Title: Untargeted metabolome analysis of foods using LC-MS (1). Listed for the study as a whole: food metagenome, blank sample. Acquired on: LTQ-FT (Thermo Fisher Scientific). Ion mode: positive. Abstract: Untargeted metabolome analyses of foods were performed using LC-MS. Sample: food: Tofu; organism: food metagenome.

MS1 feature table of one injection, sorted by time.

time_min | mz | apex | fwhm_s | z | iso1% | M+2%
41.26 | 729.973 | 6.7e4 | 13 | - | - | -
41.26 | 729.685 | 5.2e4 | 15 | - | - | -
41.26 | 851.635 | 4.4e4 | 17 | - | - | -
41.26 | 1021.561 | 4.1e4 | 9 | - | - | -
41.26 | 730.261 | 2.8e4 | 17 | - | - | -
41.29 | 839.795 | 6.0e4 | 16 | - | - | -
41.29 | 265.144 | 4.2e4 | 16 | 1 | 14 | -
41.29 | 719.671 | 3.1e4 | 20 | - | - | -
41.29 | 1021.763 | 3.0e4 | 13 | - | - | -
41.32 | 839.461 | 9.9e4 | 13 | - | - | -
41.32 | 719.826 | 9.0e4 | 16 | - | - | -
41.32 | 839.294 | 7.9e4 | 15 | 3 | 112 | -
41.32 | 719.538 | 6.0e4 | 16 | - | - | -
41.32 | 719.969 | 6.0e4 | 15 | - | - | -
41.32 | 1007.354 | 5.9e4 | 17 | - | - | -
41.32 | 419.121 | 4.6e4 | 7 | 1 | 23 | -
41.32 | 629.973 | 3.7e4 | 19 | - | - | -
41.32 | 630.097 | 3.3e4 | 9 | - | - | -
41.32 | 1007.756 | 2.2e4 | 13 | - | - | -
41.35 | 473.202 | 1.0e5 | 23 | 1 | 21 | -
41.35 | 719.682 | 9.4e4 | 16 | - | - | -
41.35 | 417.099 | 5.4e4 | 7 | - | - | -
41.35 | 1021.360 | 5.2e4 | 18 | 1 | 34 | -
41.35 | 720.112 | 4.8e4 | 11 | - | - | -
41.35 | 629.847 | 3.7e4 | 15 | - | - | -
41.35 | 629.722 | 2.9e4 | 13 | 2 | 51 | -
41.35 | 638.852 | 2.6e4 | 23 | - | - | -
41.38 | 1007.153 | 5.3e4 | 17 | 1 | 15 | -
41.38 | 1007.555 | 4.6e4 | 15 | - | - | -
41.38 | 1006.954 | 4.0e4 | 17 | 1 | 34 | -
41.38 | 839.964 | 3.6e4 | 20 | - | - | -
41.38 | 839.129 | 2.8e4 | 15 | 1 | 60 | 42
41.38 | 1120.604 | 2.3e4 | 35 | - | - | -
41.38 | 1090.375 | 2.2e4 | 18 | - | - | -
41.41 | 255.065 | 6.7e4 | 19 | 1 | 19 | -
41.41 | 652.134 | 5.1e4 | 15 | 2 | 69 | -
41.41 | 595.167 | 3.8e4 | 17 | 1 | 27 | -
41.41 | 613.796 | 3.6e4 | 26 | - | - | -
41.41 | 690.523 | 3.5e4 | 22 | - | - | -
41.41 | 464.591 | 3.2e4 | 9 | 2 | 43 | -
41.41 | 789.156 | 2.7e4 | 22 | - | - | -
41.41 | 420.126 | 2.7e4 | 14 | - | - | -
41.41 | 1068.249 | 2.6e4 | 13 | 2 | 86 | -
41.41 | 558.070 | 2.4e4 | 21 | - | - | -
41.41 | 552.418 | 2.4e4 | 22 | - | - | -
41.45 | 860.191 | 5.1e4 | 13 | 2 | 102 | -
41.45 | 834.166 | 3.9e4 | 15 | 1 | 29 | -
41.45 | 748.365 | 3.2e4 | 17 | 2 | 69 | -
41.45 | 462.177 | 2.4e4 | 14 | 1 | 23 | -
41.45 | 893.211 | 2.2e4 | 15 | - | - | -
41.48 | 613.783 | 3.1e4 | 14 | - | - | -
41.48 | 418.129 | 2.6e4 | 17 | - | - | -
41.48 | 789.174 | 2.4e4 | 27 | - | - | -
41.51 | 493.192 | 9.7e4 | 14 | 1 | 26 | -
41.51 | 464.592 | 2.9e4 | 8 | - | - | -
41.51 | 510.219 | 2.4e4 | 10 | - | - | -
41.54 | 1013.259 | 8.7e4 | 15 | 1 | 43 | 13
41.58 | 994.015 | 5.1e4 | 13 | 2 | 111 | -
41.58 | 863.242 | 2.9e4 | 25 | 1 | 40 | -
41.58 | 613.814 | 2.3e4 | 24 | - | - | -
41.58 | 1113.374 | 2.3e4 | 13 | - | - | -
41.61 | 690.514 | 2.8e4 | 9 | - | - | -
41.61 | 1112.971 | 2.8e4 | 11 | - | - | -
41.61 | 1113.172 | 2.5e4 | 9 | - | - | -
41.64 | 1029.549 | 9.6e4 | 15 | 1 | 34 | -
41.64 | 735.820 | 8.1e4 | 15 | - | - | -
41.64 | 1030.350 | 8.0e4 | 15 | - | - | -
41.64 | 735.964 | 7.8e4 | 17 | - | - | -
41.64 | 857.956 | 5.7e4 | 17 | 1 | 84 | -
41.64 | 1029.349 | 4.1e4 | 11 | - | - | -
41.64 | 735.532 | 2.4e4 | 13 | - | - | -
41.67 | 958.495 | 1.0e5 | 13 | 2 | 88 | -
41.67 | 1030.150 | 9.9e4 | 15 | - | - | -
41.67 | 736.107 | 7.4e4 | 11 | - | - | -
41.67 | 735.676 | 5.2e4 | 13 | 1 | 10 | -
41.67 | 490.229 | 4.1e4 | 15 | 1 | 27 | -
41.67 | 736.250 | 3.1e4 | 13 | - | - | -
41.72 | 640.666 | 2.2e4 | 15 | - | - | -
41.75 | 412.210 | 3.5e4 | 17 | 1 | 28 | -
41.75 | 677.346 | 2.7e4 | 13 | 3 | 88 | -
41.75 | 584.256 | 2.5e4 | 11 | 1 | 24 | -
41.75 | 387.165 | 2.2e4 | 15 | - | - | -
41.79 | 704.326 | 8.3e4 | 12 | 1 | 27 | -
41.79 | 579.964 | 3.1e4 | 12 | 3 | 103 | -
41.86 | 913.144 | 4.0e4 | 14 | 3 | 151 | -
41.89 | 665.173 | 4.1e4 | 18 | 1 | 31 | -
41.92 | 913.310 | 5.3e4 | 16 | 3 | 102 | -
41.99 | 447.120 | 8.3e4 | 20 | - | - | -
41.99 | 943.696 | 2.2e4 | 14 | - | - | -
42.02 | 285.076 | 4.2e4 | 16 | 1 | 16 | -
42.02 | 1013.260 | 2.6e4 | 16 | 1 | 39 | 18
42.05 | 1043.270 | 3.6e4 | 12 | 1 | 53 | 22
42.05 | 296.113 | 2.8e4 | 14 | - | - | -
42.09 | 779.341 | 6.5e4 | 13 | 1 | 10 | -
42.09 | 614.172 | 5.7e4 | 15 | 1 | 29 | -
42.09 | 973.675 | 2.9e4 | 15 | 1 | 27 | -
42.09 | 531.244 | 2.2e4 | 15 | 1 | 30 | -
42.12 | 779.140 | 7.4e4 | 15 | 1 | 10 | -
42.12 | 778.940 | 5.9e4 | 17 | 1 | 33 | -
42.12 | 778.740 | 3.0e4 | 17 | 1 | 70 | -
42.15 | 779.540 | 4.4e4 | 15 | - | - | -
42.18 | 252.087 | 4.5e4 | 23 | 1 | 12 | -
42.18 | 813.443 | 2.7e4 | 11 | - | - | -
42.18 | 982.425 | 2.5e4 | 13 | 1 | 45 | -
42.21 | 813.276 | 2.2e4 | 15 | 3 | 108 | -
42.24 | 313.118 | 2.7e4 | 16 | 1 | 14 | -
42.28 | 443.191 | 2.4e4 | 16 | 1 | 25 | -
42.31 | 596.299 | 2.1e4 | 14 | 2 | 72 | -
42.42 | 725.962 | 1.0e5 | 14 | - | - | -
42.42 | 725.819 | 8.1e4 | 12 | - | - | -
42.42 | 726.248 | 7.9e4 | 10 | - | - | -
42.42 | 846.455 | 3.9e4 | 16 | 1 | 76 | -
42.42 | 726.535 | 2.8e4 | 16 | - | - | -
42.42 | 493.228 | 2.8e4 | 14 | - | - | -
42.45 | 726.105 | 9.2e4 | 16 | - | - | -
42.45 | 1016.147 | 7.4e4 | 16 | 1 | 6 | -
42.45 | 1015.745 | 4.7e4 | 16 | 1 | 42 | -
42.45 | 1016.348 | 4.7e4 | 14 | - | - | -
42.45 | 726.392 | 4.5e4 | 16 | - | - | -
42.45 | 1016.548 | 4.0e4 | 12 | - | - | -
42.45 | 296.113 | 3.4e4 | 18 | 1 | 13 | -
42.48 | 1015.946 | 8.4e4 | 14 | 1 | 8 | -
42.51 | 584.162 | 9.2e4 | 16 | 1 | 26 | -
42.51 | 1002.341 | 5.8e4 | 16 | - | - | -
42.51 | 611.125 | 3.9e4 | 58 | - | - | -
42.51 | 608.294 | 3.0e4 | 14 | - | - | -
42.51 | 725.676 | 2.2e4 | 18 | 1 | 31 | -
42.54 | 716.244 | 1.0e5 | 14 | - | - | -
42.54 | 835.618 | 9.0e4 | 14 | - | - | -
42.54 | 715.528 | 8.0e4 | 14 | 1 | 26 | -
42.54 | 716.387 | 4.9e4 | 12 | - | - | -
42.54 | 766.401 | 4.0e4 | 16 | 2 | 85 | -
42.54 | 769.864 | 3.0e4 | 10 | 2 | 70 | -
42.58 | 834.615 | 8.7e4 | 18 | - | - | -
42.58 | 1001.338 | 5.4e4 | 16 | - | - | -
42.61 | 373.113 | 2.4e4 | 16 | - | - | -
42.68 | 469.182 | 4.4e4 | 14 | - | - | -
42.68 | 838.869 | 3.5e4 | 17 | - | - | -
42.68 | 337.140 | 3.4e4 | 20 | - | - | -
42.68 | 868.019 | 2.6e4 | 8 | - | - | -
42.71 | 977.845 | 9.2e4 | 14 | 3 | 186 | -
42.71 | 838.583 | 7.4e4 | 14 | - | - | -
42.71 | 838.727 | 7.1e4 | 14 | - | - | -
42.71 | 838.440 | 6.4e4 | 14 | 1 | 6 | -
42.71 | 978.680 | 5.6e4 | 16 | - | - | -
42.71 | 540.744 | 3.8e4 | 14 | 2 | 68 | -
42.71 | 838.297 | 3.5e4 | 14 | 1 | 20 | -
42.71 | 1173.815 | 3.4e4 | 12 | - | - | -
42.71 | 1173.616 | 3.1e4 | 16 | - | - | -
42.71 | 1173.415 | 3.0e4 | 17 | - | - | -
42.71 | 867.821 | 2.9e4 | 12 | - | - | -
42.71 | 867.619 | 2.9e4 | 10 | - | - | -
42.71 | 839.013 | 2.6e4 | 14 | - | - | -
42.75 | 610.272 | 3.8e4 | 15 | 1 | 29 | -
42.75 | 665.283 | 2.8e4 | 16 | 1 | 36 | -
42.75 | 977.678 | 2.8e4 | 14 | - | - | -
42.75 | 1174.016 | 2.3e4 | 12 | - | - | -
42.82 | 857.518 | 8.4e4 | 12 | 2 | 105 | -
42.82 | 697.163 | 2.8e4 | 17 | 1 | 32 | -
42.82 | 554.151 | 2.5e4 | 21 | 1 | 22 | -
42.85 | 585.325 | 3.9e4 | 13 | 1 | 23 | -
42.89 | 857.070 | 2.2e4 | 10 | 3 | 169 | -
42.99 | 1041.543 | 3.7e4 | 12 | 3 | 97 | -
42.99 | 893.036 | 2.1e4 | 12 | - | - | -
43.02 | 651.267 | 5.5e4 | 16 | 1 | 33 | -
43.02 | 876.041 | 2.4e4 | 14 | - | - | -
43.05 | 794.014 | 2.4e4 | 16 | - | - | -
43.05 | 794.300 | 2.2e4 | 10 | - | - | -
43.09 | 633.257 | 5.6e4 | 14 | 1 | 29 | -
43.09 | 486.209 | 5.0e4 | 12 | 1 | 21 | -
43.09 | 866.182 | 4.4e4 | 21 | - | - | -
43.09 | 273.076 | 3.8e4 | 16 | 1 | 14 | -
43.09 | 1010.043 | 2.8e4 | 23 | 3 | 108 | -
43.09 | 926.349 | 2.4e4 | 16 | - | - | -
43.09 | 757.908 | 2.3e4 | 18 | - | - | -
43.12 | 435.129 | 9.2e4 | 16 | 1 | 16 | -
43.12 | 866.038 | 4.9e4 | 12 | - | - | -
43.12 | 973.675 | 4.5e4 | 20 | 2 | 75 | -
43.12 | 865.895 | 4.0e4 | 25 | - | - | -
43.12 | 973.423 | 3.4e4 | 22 | 2 | 100 | -
43.12 | 787.138 | 3.2e4 | 18 | - | - | -
43.12 | 778.739 | 3.0e4 | 26 | - | - | -
43.12 | 1075.160 | 2.9e4 | 12 | - | - | -
43.12 | 865.752 | 2.7e4 | 16 | - | - | -
43.12 | 866.325 | 2.5e4 | 16 | - | - | -
43.12 | 876.187 | 2.3e4 | 18 | - | - | -
43.12 | 1074.959 | 2.2e4 | 14 | - | - | -
43.16 | 778.940 | 6.7e4 | 22 | - | - | -
43.16 | 975.229 | 5.3e4 | 12 | 2 | 90 | -
43.16 | 613.141 | 4.4e4 | 20 | 1 | 22 | 11
43.16 | 779.541 | 4.3e4 | 24 | - | - | -
43.16 | 787.281 | 3.8e4 | 8 | - | - | -
43.16 | 895.967 | 3.3e4 | 18 | 2 | 66 | -
43.19 | 776.846 | 1.0e5 | 18 | - | - | -
43.19 | 779.141 | 9.5e4 | 20 | - | - | -
43.19 | 975.481 | 5.3e4 | 12 | - | - | -
43.19 | 917.825 | 4.9e4 | 16 | 3 | 84 | -
43.19 | 779.741 | 3.3e4 | 22 | - | - | -
43.19 | 786.708 | 3.0e4 | 12 | - | - | -
43.19 | 974.979 | 2.7e4 | 12 | 1 | 90 | -
43.19 | 1075.361 | 2.5e4 | 14 | - | - | -
43.22 | 905.820 | 1.0e5 | 16 | 3 | 192 | -
43.22 | 776.989 | 9.4e4 | 16 | - | - | -
43.22 | 779.341 | 6.4e4 | 22 | - | - | -
43.22 | 786.994 | 5.6e4 | 14 | - | - | -
43.22 | 786.851 | 4.6e4 | 14 | - | - | -
43.22 | 1086.984 | 4.3e4 | 18 | 1 | 19 | -
43.22 | 866.039 | 3.0e4 | 13 | - | - | -
43.22 | 917.660 | 2.8e4 | 24 | 3 | 173 | -
43.22 | 776.416 | 2.5e4 | 16 | - | - | -
43.22 | 1087.583 | 2.4e4 | 14 | - | - | -
43.22 | 896.302 | 2.2e4 | 16 | - | - | -
43.26 | 777.132 | 5.6e4 | 14 | - | - | -
43.26 | 776.559 | 5.5e4 | 18 | - | - | -
43.26 | 1087.384 | 3.8e4 | 14 | - | - | -
43.26 | 1087.182 | 3.5e4 | 18 | - | - | -
43.26 | 905.653 | 3.2e4 | 14 | - | - | -
43.26 | 777.276 | 2.6e4 | 20 | - | - | -
43.26 | 1086.785 | 2.6e4 | 13 | 1 | 63 | -
43.29 | 643.308 | 2.7e4 | 13 | 2 | 69 | -
43.29 | 991.514 | 2.1e4 | 13 | 1 | 64 | 32
43.32 | 554.151 | 2.5e4 | 20 | 1 | 26 | -
43.48 | 455.249 | 2.3e4 | 12 | 1 | 19 | -
43.52 | 776.342 | 1.0e5 | 28 | - | - | -
43.52 | 614.172 | 6.2e4 | 16 | 1 | 21 | -
43.52 | 969.677 | 4.4e4 | 38 | 2 | 63 | -
43.52 | 808.932 | 2.8e4 | 14 | - | - | -
43.52 | 391.087 | 2.4e4 | 10 | - | - | -
43.52 | 652.349 | 2.3e4 | 10 | 2 | 45 | -
43.55 | 775.541 | 6.0e4 | 33 | - | - | -
43.55 | 969.426 | 4.9e4 | 36 | 2 | 99 | -
43.58 | 776.543 | 5.2e4 | 38 | - | - | -
43.58 | 808.764 | 2.2e4 | 14 | 3 | 137 | -
43.62 | 892.763 | 4.8e4 | 14 | - | - | -
43.62 | 892.619 | 3.6e4 | 20 | - | - | -
43.65 | 613.141 | 3.9e4 | 16 | - | - | -
43.65 | 1041.055 | 3.0e4 | 16 | 3 | 102 | -
43.68 | 882.614 | 8.7e4 | 18 | - | - | -
43.68 | 1029.216 | 7.3e4 | 18 | 3 | 95 | -
43.68 | 882.184 | 4.5e4 | 16 | 1 | 30 | -
43.68 | 772.413 | 4.4e4 | 18 | - | - | -
43.68 | 1029.049 | 4.2e4 | 16 | 3 | 195 | -
43.68 | 882.900 | 3.8e4 | 16 | - | - | -
43.68 | 772.163 | 3.6e4 | 18 | - | - | -
43.68 | 892.905 | 3.1e4 | 18 | - | - | -
43.68 | 892.476 | 2.6e4 | 20 | - | - | -
43.68 | 781.166 | 2.4e4 | 16 | - | - | -
43.72 | 882.327 | 7.8e4 | 18 | 1 | 9 | -
43.72 | 882.757 | 6.1e4 | 12 | - | - | -
43.75 | 876.476 | 6.0e4 | 20 | - | - | -
43.75 | 767.042 | 4.5e4 | 16 | 2 | 72 | -
43.75 | 772.287 | 4.4e4 | 20 | - | - | -
43.75 | 772.537 | 4.0e4 | 14 | - | - | -
43.75 | 1022.385 | 3.8e4 | 20 | 3 | 112 | -
43.75 | 807.891 | 3.5e4 | 12 | 2 | 79 | -
43.75 | 772.037 | 2.6e4 | 16 | - | - | -
43.75 | 807.640 | 2.6e4 | 12 | 2 | 116 | -
43.75 | 975.542 | 2.2e4 | 16 | - | - | -
43.78 | 876.619 | 7.3e4 | 22 | - | - | -
43.78 | 974.941 | 7.0e4 | 10 | 1 | 18 | -
43.78 | 975.142 | 6.6e4 | 12 | - | - | -
43.78 | 876.762 | 6.4e4 | 20 | - | - | -
43.78 | 1022.554 | 4.9e4 | 24 | 3 | 92 | -
43.78 | 767.168 | 4.6e4 | 20 | - | - | -
43.78 | 974.741 | 4.3e4 | 12 | 1 | 34 | -
43.78 | 877.048 | 3.9e4 | 14 | - | - | -
43.78 | 975.342 | 3.9e4 | 12 | - | - | -
43.78 | 767.418 | 3.6e4 | 14 | - | - | -
43.78 | 1085.346 | 2.8e4 | 12 | - | - | -
43.78 | 772.663 | 2.3e4 | 18 | - | - | -
43.78 | 766.918 | 2.3e4 | 24 | - | - | -
43.78 | 1085.745 | 2.2e4 | 12 | - | - | -
43.82 | 866.185 | 6.0e4 | 20 | - | - | -
43.82 | 876.333 | 3.6e4 | 22 | 1 | 27 | -
43.82 | 1029.882 | 2.4e4 | 20 | - | - | -
43.85 | 866.757 | 9.8e4 | 18 | - | - | -
43.85 | 1010.548 | 8.7e4 | 18 | 3 | 115 | -
43.85 | 758.162 | 7.7e4 | 20 | - | - | -
43.85 | 866.901 | 5.5e4 | 20 | - | - | -
43.85 | 758.037 | 4.0e4 | 20 | 2 | 129 | -
43.85 | 758.664 | 3.3e4 | 16 | - | - | -
43.85 | 867.043 | 3.3e4 | 24 | - | - | -
43.88 | 758.288 | 9.7e4 | 16 | - | - | -
43.88 | 758.413 | 6.8e4 | 14 | - | - | -
43.88 | 1010.381 | 5.9e4 | 16 | 3 | 223 | -
43.88 | 273.076 | 4.9e4 | 14 | 1 | 12 | -
43.88 | 876.906 | 4.4e4 | 24 | - | - | -
43.88 | 767.293 | 4.0e4 | 20 | - | - | -
43.88 | 1022.220 | 2.2e4 | 24 | - | - | -
43.95 | 886.224 | 5.8e4 | 14 | 1 | 32 | -
43.95 | 887.026 | 2.9e4 | 14 | - | - | -
43.98 | 886.424 | 8.3e4 | 14 | 1 | 12 | -
43.98 | 886.624 | 7.4e4 | 14 | 1 | 9 | -
43.98 | 973.676 | 4.2e4 | 16 | 2 | 71 | -
44.01 | 779.741 | 5.5e4 | 14 | - | - | -
44.01 | 778.740 | 5.0e4 | 16 | - | - | -
44.01 | 886.825 | 5.0e4 | 16 | - | - | -
44.01 | 973.425 | 3.6e4 | 18 | 2 | 107 | -
44.05 | 779.541 | 7.3e4 | 16 | - | - | -
44.05 | 584.162 | 7.3e4 | 18 | 1 | 25 | -
44.08 | 531.244 | 3.4e4 | 15 | 1 | 21 | -
44.08 | 920.842 | 2.1e4 | 15 | 3 | 97 | -
44.11 | 802.440 | 5.6e4 | 15 | 1 | 34 | -
44.19 | 703.321 | 3.7e4 | 13 | 1 | 34 | -
44.19 | 553.120 | 3.5e4 | 19 | 1 | 21 | -
44.22 | 1344.827 | 2.7e4 | 21 | - | - | -
44.29 | 893.052 | 4.0e4 | 21 | - | - | -
44.29 | 1041.559 | 3.9e4 | 17 | 3 | 140 | -
44.29 | 1344.327 | 2.3e4 | 23 | 3 | 128 | -
44.33 | 893.195 | 4.5e4 | 19 | - | - | -
44.33 | 892.908 | 4.2e4 | 15 | - | - | -
44.33 | 893.338 | 3.6e4 | 17 | - | - | -
44.33 | 781.545 | 2.3e4 | 15 | - | - | -
44.36 | 883.047 | 8.2e4 | 21 | - | - | -
44.36 | 1029.720 | 6.9e4 | 19 | 3 | 110 | -
44.36 | 882.617 | 6.0e4 | 15 | 1 | 21 | -
44.36 | 772.666 | 4.0e4 | 19 | - | - | -
44.36 | 996.506 | 3.3e4 | 11 | - | - | -
44.36 | 893.481 | 2.8e4 | 17 | - | - | -
44.40 | 882.903 | 1.0e5 | 17 | - | - | -
44.40 | 1245.382 | 9.7e4 | 13 | 1 | 22 | -
44.40 | 940.730 | 7.6e4 | 13 | - | - | -
44.40 | 1245.883 | 6.8e4 | 13 | - | - | -
44.40 | 1245.132 | 6.2e4 | 13 | 2 | 133 | -
44.40 | 883.190 | 5.8e4 | 17 | - | - | -
44.40 | 941.131 | 5.4e4 | 11 | - | - | -
44.40 | 940.529 | 4.5e4 | 15 | 1 | 31 | -
44.40 | 883.333 | 4.4e4 | 17 | - | - | -
44.40 | 1029.554 | 3.9e4 | 19 | 3 | 201 | -
44.40 | 772.540 | 3.9e4 | 21 | 2 | 56 | -
44.40 | 772.917 | 3.4e4 | 15 | - | - | -
44.40 | 996.705 | 3.0e4 | 13 | - | - | -
44.40 | 613.141 | 3.0e4 | 21 | 1 | 29 | -
44.40 | 892.765 | 2.9e4 | 15 | 1 | 25 | -
44.40 | 996.305 | 2.8e4 | 11 | - | - | -
44.40 | 996.906 | 2.6e4 | 13 | - | - | -
44.40 | 1244.882 | 2.6e4 | 13 | - | - | -
44.40 | 1163.190 | 2.5e4 | 13 | - | - | -
44.40 | 1163.391 | 2.4e4 | 13 | - | - | -
44.40 | 883.477 | 2.2e4 | 19 | - | - | -
44.43 | 940.930 | 9.1e4 | 11 | - | - | -
44.43 | 882.760 | 8.9e4 | 19 | - | - | -
44.43 | 772.792 | 3.4e4 | 19 | - | - | -
44.43 | 1162.990 | 2.7e4 | 13 | - | - | -
44.43 | 940.328 | 2.2e4 | 13 | 1 | 93 | -
44.51 | 447.129 | 6.4e4 | 14 | 1 | 23 | -
44.57 | 371.207 | 6.8e4 | 12 | 1 | 16 | -
44.63 | 688.319 | 6.4e4 | 12 | 1 | 28 | -
44.63 | 537.125 | 5.5e4 | 18 | 1 | 22 | -
44.63 | 554.151 | 2.3e4 | 20 | 1 | 20 | -
44.70 | 373.113 | 2.1e4 | 8 | - | - | -
44.73 | 969.177 | 6.0e4 | 23 | - | - | -
44.76 | 764.338 | 2.9e4 | 24 | 1 | 34 | -
44.79 | 764.537 | 3.3e4 | 24 | - | - | -
44.79 | 373.113 | 2.7e4 | 11 | 1 | 25 | -
44.83 | 764.737 | 2.5e4 | 19 | - | - | -
44.83 | 503.094 | 2.5e4 | 25 | - | - | -
44.86 | 1274.394 | 7.2e4 | 13 | 1 | 9 | -
44.89 | 1273.643 | 6.5e4 | 13 | 2 | 159 | -
44.89 | 1019.518 | 4.0e4 | 9 | - | - | -
44.89 | 1019.316 | 4.0e4 | 13 | 1 | 17 | -
44.89 | 1019.115 | 2.5e4 | 13 | 1 | 54 | -
44.89 | 503.212 | 2.5e4 | 17 | 1 | 21 | -
44.89 | 1273.391 | 2.4e4 | 13 | - | - | -
44.89 | 1019.719 | 2.3e4 | 11 | - | - | -
45.11 | 681.279 | 2.5e4 | 22 | 1 | 32 | -
45.11 | 974.427 | 2.3e4 | 22 | - | - | -
45.14 | 779.142 | 8.4e4 | 15 | - | - | -
45.14 | 779.340 | 6.6e4 | 19 | - | - | -
45.14 | 973.677 | 3.5e4 | 19 | 2 | 63 | -
45.14 | 505.117 | 2.4e4 | 15 | - | - | -
45.17 | 778.942 | 6.1e4 | 24 | 1 | 28 | -
45.17 | 1167.400 | 5.6e4 | 15 | 1 | 53 | 20
45.17 | 1099.459 | 2.2e4 | 18 | - | - | -
45.21 | 598.066 | 6.5e4 | 31 | - | - | -
45.21 | 613.831 | 3.3e4 | 9 | - | - | -
45.21 | 879.565 | 2.7e4 | 9 | - | - | -
45.21 | 100.626 | 2.5e4 | 13 | - | - | -
45.23 | 779.541 | 4.0e4 | 23 | - | - | -
45.23 | 690.506 | 4.0e4 | 18 | - | - | -
45.23 | 1022.262 | 3.1e4 | 16 | - | - | -
45.23 | 778.741 | 2.8e4 | 18 | 1 | 75 | -
45.23 | 973.427 | 2.3e4 | 42 | 2 | 103 | -
45.26 | 255.065 | 3.4e4 | 18 | - | - | -
45.26 | 552.427 | 2.9e4 | 24 | - | - | -
45.26 | 1122.352 | 2.3e4 | 19 | - | - | -
45.26 | 503.083 | 2.2e4 | 16 | - | - | -
45.29 | 548.178 | 5.7e4 | 18 | 1 | 31 | -
45.29 | 571.242 | 5.3e4 | 14 | 1 | 31 | -
45.29 | 504.134 | 5.1e4 | 22 | 1 | 18 | -
45.29 | 690.536 | 5.1e4 | 16 | - | - | -
45.29 | 789.180 | 3.7e4 | 18 | - | - | -
45.29 | 552.435 | 3.2e4 | 21 | - | - | -
45.29 | 1127.633 | 2.5e4 | 21 | - | - | -
45.29 | 846.069 | 2.4e4 | 27 | - | - | -
45.29 | 599.070 | 2.4e4 | 25 | - | - | -
45.32 | 1059.154 | 9.9e4 | 18 | 1 | 49 | 20
45.32 | 1006.139 | 7.2e4 | 18 | 1 | 40 | -
45.32 | 533.101 | 5.6e4 | 21 | - | - | -
45.32 | 519.210 | 5.6e4 | 19 | 1 | 33 | -
